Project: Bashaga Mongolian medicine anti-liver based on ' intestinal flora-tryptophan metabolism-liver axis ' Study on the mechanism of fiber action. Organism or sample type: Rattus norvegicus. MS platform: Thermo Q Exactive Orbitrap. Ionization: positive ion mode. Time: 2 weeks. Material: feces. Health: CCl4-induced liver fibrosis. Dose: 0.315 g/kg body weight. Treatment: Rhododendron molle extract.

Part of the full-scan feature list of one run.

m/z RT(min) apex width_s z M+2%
198.0761 1.76 2.2e5 15 - -
248.1240 1.76 2.1e5 13 - -
247.1288 1.76 2.1e5 21 - -
156.0656 1.76 2.0e5 28 - -
256.1291 1.76 1.8e5 21 - -
337.1596 1.76 1.7e5 6 - -
295.0110 1.79 1.2e6 28 - -
234.1335 1.79 8.8e5 15 - -
280.1389 1.79 7.0e5 13 - -
242.1021 1.79 4.1e5 11 - -
260.1240 1.79 3.6e5 11 - -
203.1391 1.79 3.4e5 9 - -
308.1269 1.79 3.4e5 9 - -
126.0915 1.79 3.4e5 11 - -
336.1550 1.79 3.1e5 11 - -
140.0818 1.79 3.1e5 11 - -
387.1758 1.79 2.9e5 9 - -
231.1702 1.79 2.6e5 11 - -
259.1288 1.79 2.4e5 11 - -
315.1549 1.79 2.3e5 11 - -
216.0867 1.79 2.2e5 19 - -
170.0924 1.79 2.2e5 19 - -
301.1397 1.79 2.1e5 9 - -
240.0978 1.79 1.9e5 7 - -
259.0011 1.79 1.9e5 13 - -
258.0972 1.79 1.8e5 17 - -
174.0873 1.79 1.7e5 13 - -
199.1077 1.79 1.7e5 7 - -
268.1290 1.79 1.7e5 9 - -
146.1539 1.83 3.3e5 17 - -
201.1234 1.83 2.1e5 9 - -
104.9638 1.87 6.4e5 15 - -
148.1283 1.87 5.1e5 9 - -
150.9689 1.87 3.0e5 15 - -
173.9849 1.90 1.9e6 19 - -
143.9591 1.90 1.8e6 15 - -
127.9795 1.90 1.1e6 17 - -
145.9899 1.90 5.6e5 19 - -
159.0132 1.90 2.6e5 13 - -
168.9826 1.90 2.4e5 13 - -
162.9925 1.90 2.2e5 17 - -
190.9875 1.90 1.7e5 15 - -
144.9975 1.97 2.3e5 19 - -
172.9772 2.01 1.2e6 25 - -
236.8779 2.01 6.0e5 27 - -
144.9823 2.01 3.9e5 36 - -
149.9610 2.01 3.5e5 28 - -
160.9642 2.01 2.5e5 38 - -
318.7919 2.01 2.2e5 8 - -
274.9012 2.01 2.0e5 29 - -
113.9682 2.01 2.0e5 43 - -
229.1435 2.01 1.8e5 46 - -
254.8883 2.04 2.7e5 25 - -
235.8702 2.04 1.9e5 10 - -
244.8668 2.04 1.8e5 27 - -
229.9747 2.07 2.5e5 23 - -
116.9664 2.07 2.0e5 12 - -
167.9667 2.07 1.8e5 19 - -
184.0717 2.18 1.6e6 31 - -
212.1030 2.21 2.4e6 12 1 -
222.1335 2.21 2.8e5 12 - -
304.8915 2.21 2.0e5 14 - -
212.9958 2.21 1.9e5 14 - -
118.9429 2.25 2.4e6 23 1 -
148.0605 2.25 1.2e6 14 - -
151.9376 2.25 2.4e5 36 - -
116.9665 2.25 1.9e5 21 - -
157.9739 2.28 2.2e6 54 1 11
142.9591 2.28 2.1e6 40 - -
140.9618 2.28 1.6e6 38 - -
287.8887 2.28 1.5e6 27 - -
276.8966 2.28 1.5e6 31 - -
246.8622 2.28 1.4e6 14 - -
247.9852 2.28 1.3e6 12 1 -
145.9545 2.28 1.2e6 31 - -
162.9689 2.28 1.2e6 17 - -
163.9650 2.28 1.1e6 54 1 12
241.8838 2.28 9.5e5 27 1 -
182.9620 2.28 9.2e5 61 - -
223.9883 2.28 9.1e5 63 - -
136.9533 2.28 8.6e5 31 - -
176.9594 2.28 8.4e5 36 - -
130.0500 2.28 8.0e5 17 - -
106.0503 2.28 7.8e5 14 - -
116.9722 2.28 7.5e5 56 - -
157.9900 2.28 7.4e5 14 - -
160.9696 2.28 7.3e5 42 - -
218.0111 2.28 7.2e5 12 - -
135.9455 2.28 7.1e5 39 - -
305.8993 2.28 7.0e5 27 - -
199.0165 2.28 6.5e5 14 - -
100.9321 2.28 6.4e5 56 - -
114.9566 2.28 6.2e5 33 - -
217.9747 2.28 5.7e5 14 - -
137.9642 2.28 5.4e5 78 - -
125.9613 2.28 4.9e5 31 - -
185.9850 2.28 4.4e5 12 - -
262.8774 2.28 4.4e5 14 - -
177.9797 2.28 4.3e5 29 - -
172.1080 2.28 4.2e5 10 - -
253.8806 2.28 4.1e5 29 - -
219.0977 2.28 4.0e5 8 - -
173.0785 2.28 4.0e5 12 - -
119.9512 2.28 3.8e5 65 - -
142.9558 2.28 3.8e5 25 - -
171.9691 2.28 3.1e5 14 - -
242.8917 2.28 2.9e5 29 - -
129.9791 2.28 2.9e5 36 - -
116.9520 2.28 2.8e5 37 - -
178.9599 2.28 2.7e5 46 - -
295.8706 2.28 2.7e5 38 - -
365.9207 2.28 2.6e5 10 - -
363.7896 2.28 2.6e5 14 - -
118.1230 2.28 2.6e5 17 - -
188.1030 2.28 2.4e5 10 - -
249.0260 2.28 2.2e5 12 - -
185.9485 2.28 2.2e5 33 - -
216.0980 2.28 2.1e5 10 - -
219.9904 2.28 2.1e5 12 - -
277.8602 2.28 2.1e5 12 - -
201.8648 2.28 2.0e5 46 - -
181.0060 2.28 2.0e5 16 - -
258.8860 2.28 2.0e5 29 - -
263.8653 2.28 1.9e5 14 - -
156.9827 2.28 1.8e5 31 - -
118.9793 2.28 1.8e5 16 - -
319.9152 2.28 1.7e5 6 - -
113.9689 2.28 1.7e5 12 - -
114.9485 2.28 1.7e5 36 - -
121.9664 2.28 1.7e5 25 - -
143.9745 2.28 1.7e5 14 - -
263.8758 2.28 1.7e5 23 - -
381.8001 2.28 1.7e5 16 - -
308.8998 2.28 1.7e5 29 - -
282.8833 2.31 1.0e6 27 - -
107.9509 2.31 9.3e5 48 - -
158.9722 2.31 6.2e5 36 - -
115.0757 2.31 4.7e5 17 - -
115.9797 2.31 3.8e5 36 - -
350.9458 2.31 3.0e5 10 - -
108.9587 2.31 3.0e5 36 - -
218.8676 2.31 2.6e5 33 - -
163.9402 2.31 2.5e5 19 - -
223.0264 2.31 2.4e5 14 - -
153.9561 2.31 2.2e5 17 - -
130.0976 2.31 2.0e5 15 - -
219.8757 2.31 1.9e5 37 - -
132.9671 2.31 1.8e5 12 - -
224.1394 2.35 4.4e5 19 - -
162.0761 2.39 1.7e6 17 - -
166.0500 2.39 3.2e5 13 - -
156.9750 2.39 1.8e5 46 - -
162.1125 2.42 1.6e6 11 - -
234.1336 2.42 1.1e6 11 - -
206.1025 2.42 9.0e5 21 - -
280.1391 2.42 7.1e5 11 - -
246.1084 2.42 6.9e5 17 - -
437.2130 2.42 6.5e5 11 - -
186.1126 2.42 6.0e5 11 - -
173.0922 2.42 4.9e5 11 - -
322.1496 2.42 4.6e5 15 - -
169.9900 2.42 4.6e5 15 - -
314.0691 2.42 4.0e5 8 - -
320.1450 2.42 3.2e5 11 - -
241.9745 2.42 3.2e5 15 - -
208.1180 2.42 3.0e5 23 - -
229.1183 2.42 2.9e5 15 - -
289.1393 2.42 2.8e5 15 - -
204.0439 2.42 2.8e5 25 - -
250.1285 2.42 2.7e5 13 - -
387.1761 2.42 2.6e5 8 - -
306.0269 2.42 2.2e5 11 - -
202.1074 2.42 2.0e5 15 - -
199.1078 2.42 1.7e5 17 - -
152.0566 2.46 2.0e6 8 - -
146.1176 2.46 1.7e6 11 - -
188.0918 2.46 1.6e6 13 - -
266.1597 2.46 1.6e6 8 - -
130.0864 2.46 1.3e6 13 - -
189.1234 2.46 1.3e6 8 - -
154.0863 2.46 1.2e6 8 - -
220.1179 2.46 1.1e6 13 - -
155.0340 2.46 1.1e6 8 - -
218.1387 2.46 1.0e6 11 - -
174.1126 2.46 9.9e5 15 - -
204.1231 2.46 9.0e5 13 - -
146.1540 2.46 9.0e5 11 - -
217.1547 2.46 8.0e5 15 - -
144.1020 2.46 7.8e5 11 - -
455.0482 2.46 7.3e5 8 - -
258.1084 2.46 7.2e5 8 - -
262.1285 2.46 7.0e5 11 - -
137.0591 2.46 7.0e5 8 - -
217.1297 2.46 6.7e5 8 - -
236.1493 2.46 6.5e5 11 - -
152.0707 2.46 6.4e5 11 - -
245.1495 2.46 6.3e5 11 - -
232.1180 2.46 6.0e5 11 - -
248.1492 2.46 5.9e5 11 - -
288.1441 2.46 5.9e5 11 - -
315.1548 2.46 5.7e5 13 - -
158.1177 2.46 5.4e5 11 - -
219.1340 2.46 5.3e5 8 - -
222.0873 2.46 5.2e5 15 - -
170.0812 2.46 5.2e5 15 - -
336.1653 2.46 4.8e5 10 - -
231.1703 2.46 4.7e5 8 - -
128.0708 2.46 4.4e5 15 - -
230.1135 2.46 4.3e5 11 - -
307.1498 2.46 4.1e5 13 - -
234.1700 2.46 4.0e5 8 - -
210.0762 2.46 4.0e5 8 - -
263.1601 2.46 4.0e5 10 - -
201.1234 2.46 3.7e5 8 - -
308.1272 2.46 3.4e5 11 - -
182.0813 2.46 3.4e5 11 - -
159.1130 2.46 3.2e5 8 - -
306.1547 2.46 3.2e5 15 - -
157.0973 2.46 3.1e5 13 - -
305.1343 2.46 3.1e5 11 - -
176.0918 2.46 3.1e5 17 - -
195.1130 2.46 3.0e5 8 - -
285.1443 2.46 2.8e5 8 - -
199.1190 2.46 2.8e5 11 - -
241.1295 2.46 2.8e5 8 - -
233.1132 2.46 2.7e5 17 - -
224.1142 2.46 2.7e5 8 - -
203.1027 2.46 2.6e5 8 - -
291.1549 2.46 2.6e5 11 - -
353.0164 2.46 2.6e5 11 - -
296.0989 2.46 2.5e5 11 - -
192.1232 2.46 2.2e5 11 - -
148.0969 2.46 2.1e5 21 - -
180.0768 2.46 1.9e5 11 - -
347.0172 2.46 1.9e5 6 - -
185.0921 2.46 1.8e5 8 - -
247.1290 2.46 1.8e5 13 - -
231.0977 2.46 1.8e5 13 - -
189.0870 2.46 1.8e5 7 - -
207.0865 2.46 1.7e5 8 - -
273.1193 2.46 1.7e5 15 - -
238.1549 2.49 2.5e6 10 1 -
184.9645 2.49 1.9e6 8 - -
202.9750 2.49 1.4e6 8 - -
225.9909 2.49 1.3e6 8 - -
230.9699 2.49 1.3e6 10 - -
207.9805 2.49 6.2e5 10 - -
229.9622 2.49 2.7e5 6 - -
253.9859 2.49 2.7e5 8 - -
156.1021 2.49 2.5e5 15 - -
210.9640 2.49 2.2e5 10 - -
249.0062 2.49 1.9e5 15 - -
154.0611 2.53 1.1e6 10 - -
141.9633 2.53 5.3e5 14 - -
249.1445 2.53 3.7e5 14 - -
113.9597 2.53 2.4e5 12 - -
330.8942 2.53 2.0e5 10 - -
102.0554 2.53 1.9e5 15 - -
277.1392 2.56 1.1e6 19 1 -
104.0533 2.56 9.0e5 12 - -
168.1132 2.56 6.8e5 12 - -
427.0988 2.56 2.5e5 12 - -
109.0764 2.56 2.4e5 8 - -
134.0448 2.56 1.9e5 8 - -
121.0399 2.60 2.0e6 10 - -
244.9855 2.60 7.4e5 8 - -
177.0870 2.60 5.1e5 10 - -
145.0608 2.60 3.9e5 8 - -
127.0504 2.60 3.4e5 8 - -
221.0107 2.60 3.2e5 8 - -
337.1592 2.60 2.8e5 19 - -
227.0113 2.60 2.2e5 8 - -
226.9750 2.60 1.7e5 12 - -
148.9771 2.63 2.3e6 48 - -
142.9668 2.63 1.1e6 75 - -
158.9489 2.63 5.4e5 14 - -
128.1072 2.63 5.0e5 16 - -
203.9590 2.63 2.5e5 12 - -
171.9691 2.63 2.1e5 8 - -
331.9157 2.63 1.7e5 10 - -
276.8965 2.66 2.0e6 14 - -
287.8886 2.66 1.8e6 16 - -
241.8838 2.66 1.7e6 6 - -
184.9857 2.66 1.6e6 16 - -
126.9722 2.66 1.4e6 77 - -
146.9613 2.66 8.6e5 23 - -
180.9899 2.66 7.6e5 61 - -
140.9958 2.66 7.4e5 67 - -
186.9563 2.66 6.9e5 25 - -
118.1230 2.66 6.2e5 10 - -
176.9720 2.66 5.9e5 19 - -
186.9810 2.66 5.2e5 23 - -
171.1492 2.70 2.2e6 14 - -
352.1600 2.70 3.8e5 14 - -
156.0656 2.73 2.5e6 10 - -
230.1387 2.73 2.5e6 12 - -
272.1240 2.73 2.3e6 8 - -
200.1030 2.73 2.3e6 8 - -
247.1289 2.73 2.0e6 10 - -
168.0656 2.73 2.0e6 13 - -
223.1077 2.73 1.9e6 14 - -
188.0918 2.73 1.9e6 15 - -
248.1492 2.73 1.9e6 10 - -
202.1438 2.73 1.7e6 13 - -
187.1078 2.73 1.7e6 10 - -
245.1607 2.73 1.7e6 8 - -
273.1444 2.73 1.7e6 13 - -
203.1391 2.73 1.7e6 13 - -
146.1176 2.73 1.6e6 10 - -
158.1177 2.73 1.6e6 10 - -
224.0917 2.73 1.5e6 10 - -
152.0707 2.73 1.4e6 13 - -
215.1027 2.73 1.4e6 10 - -
297.1445 2.73 1.4e6 15 - -
190.1075 2.73 1.3e6 10 - -
174.0763 2.73 1.3e6 13 - -
217.1183 2.73 1.3e6 12 - -
262.1284 2.73 1.3e6 10 - -
174.1126 2.73 1.3e6 10 - -
199.1078 2.73 1.2e6 13 - -
218.0847 2.73 1.2e6 6 - -
144.1020 2.73 1.2e6 10 - -
286.1285 2.73 1.2e6 10 - -
162.0761 2.73 1.2e6 10 - -
283.1289 2.73 1.2e6 17 - -
171.1128 2.73 1.2e6 13 - -
289.1393 2.73 1.2e6 13 - -
243.1340 2.73 1.1e6 23 - -
276.1340 2.73 1.0e6 8 - -
188.1281 2.73 1.0e6 23 - -
282.1334 2.73 9.8e5 13 - -
155.0339 2.73 9.7e5 10 - -
303.1186 2.73 9.7e5 10 - -
231.1339 2.73 9.3e5 13 - -
114.0553 2.73 9.0e5 8 - -
128.0708 2.73 8.9e5 19 - -
181.0972 2.73 8.5e5 13 - -
138.0430 2.73 8.4e5 8 - -
276.1553 2.73 8.0e5 12 - -
226.0710 2.73 7.9e5 10 - -
200.1282 2.73 7.2e5 15 - -
214.1438 2.73 7.0e5 13 - -
305.1343 2.73 6.7e5 10 - -
268.1180 2.73 6.6e5 27 - -
270.0971 2.73 6.6e5 10 - -
245.1132 2.73 6.5e5 10 - -
143.1180 2.73 6.4e5 8 - -
318.1548 2.73 6.3e5 17 - -
266.0884 2.73 6.1e5 8 - -
254.1134 2.73 5.8e5 13 - -
126.0916 2.73 5.7e5 10 - -
187.1442 2.73 5.3e5 10 - -
218.1024 2.73 5.3e5 17 - -
234.0975 2.73 5.3e5 19 - -
274.0922 2.73 5.2e5 8 - -
302.1347 2.73 5.2e5 10 - -
333.1655 2.73 5.0e5 10 - -
275.1235 2.73 4.8e5 10 - -
123.0556 2.73 4.5e5 10 - -
142.0612 2.73 4.5e5 10 - -
213.0871 2.73 4.2e5 23 - -
112.0509 2.73 3.8e5 10 - -
276.1441 2.73 3.8e5 17 - -
150.0552 2.73 3.7e5 25 - -
268.1295 2.73 3.7e5 23 - -
228.0979 2.73 3.6e5 8 - -
243.1703 2.73 3.5e5 10 - -
214.0710 2.73 3.4e5 23 - -
231.0976 2.73 3.3e5 8 - -
280.1754 2.73 3.2e5 8 - -
124.0759 2.73 3.2e5 12 - -
114.0666 2.73 2.8e5 36 - -
129.0549 2.73 2.7e5 21 - -
142.0500 2.73 2.5e5 12 - -
130.0500 2.77 2.4e6 10 - -
119.0494 2.77 2.2e6 8 - -
138.0550 2.77 1.9e6 13 - -
244.1291 2.77 1.5e6 13 - -
274.1396 2.77 1.5e6 10 - -
257.1495 2.77 1.5e6 13 - -
190.0710 2.77 1.4e6 17 - -
274.1032 2.77 1.3e6 21 - -
291.1549 2.77 1.1e6 10 - -
159.1493 2.77 1.1e6 8 - -
268.0928 2.77 1.0e6 8 - -
246.1447 2.77 1.0e6 17 - -
304.1502 2.77 1.0e6 13 - -
186.1126 2.77 9.1e5 10 - -
160.1443 2.77 9.1e5 8 - -
226.1186 2.77 8.9e5 17 - -
300.1443 2.77 8.8e5 10 - -
256.1180 2.77 8.7e5 21 - -
314.1709 2.77 8.2e5 13 - -
275.1600 2.77 6.9e5 14 - -
201.1234 2.77 6.4e5 17 - -
172.0605 2.77 6.4e5 13 - -
268.1040 2.77 6.3e5 8 - -
172.0969 2.77 6.0e5 19 - -
317.1707 2.77 5.3e5 15 - -
147.1129 2.77 4.8e5 17 - -
